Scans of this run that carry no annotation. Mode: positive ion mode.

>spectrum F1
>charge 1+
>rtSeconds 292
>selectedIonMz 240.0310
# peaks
157.977=4%
175.988=100%
193.999=40%
199.004=95%
217.015=19%
240.031=1%

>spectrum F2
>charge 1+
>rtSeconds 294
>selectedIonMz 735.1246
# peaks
122.034=30%
279.005=6%
280.012=100%
379.057=20%

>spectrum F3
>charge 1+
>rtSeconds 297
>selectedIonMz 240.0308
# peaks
157.977=4%
175.988=96%
193.999=36%
199.004=100%
217.015=19%
240.031=2%

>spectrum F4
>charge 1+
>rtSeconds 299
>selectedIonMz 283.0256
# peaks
53.952=2%
81.070=3%
97.065=5%
109.065=4%
113.060=3%
121.066=3%
123.081=12%
157.978=4%
175.988=100%
193.999=44%
199.004=30%
201.211=3%
217.014=7%
241.999=77%
260.010=16%
265.144=5%

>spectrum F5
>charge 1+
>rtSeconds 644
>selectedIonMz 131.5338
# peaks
69.994=1%
77.999=2%
78.999=4%
87.004=9%
88.004=100%
97.010=32%
98.962=1%
99.014=4%
111.020=10%
113.964=11%
114.966=3%
115.964=38%
116.972=4%

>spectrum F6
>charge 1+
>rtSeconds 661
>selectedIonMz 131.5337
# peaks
77.999=2%
78.999=6%
87.004=8%
88.004=100%
97.010=32%
98.961=2%
99.014=4%
100.014=2%
111.020=11%
113.964=13%
114.966=3%
115.964=42%
116.972=4%

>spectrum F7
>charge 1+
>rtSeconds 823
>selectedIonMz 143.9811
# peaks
56.965=12%
59.061=1%
60.045=1%
61.008=6%
61.928=5%
70.013=53%
71.011=5%
79.018=100%
80.016=12%
80.021=2%
82.023=5%
88.023=34%
88.075=1%
89.022=3%
91.028=13%
98.060=4%
100.033=5%
102.034=2%
102.954=9%
119.879=2%
120.965=32%
143.981=3%

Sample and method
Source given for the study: AH 48
Instrument: Q Exactive
Dataset: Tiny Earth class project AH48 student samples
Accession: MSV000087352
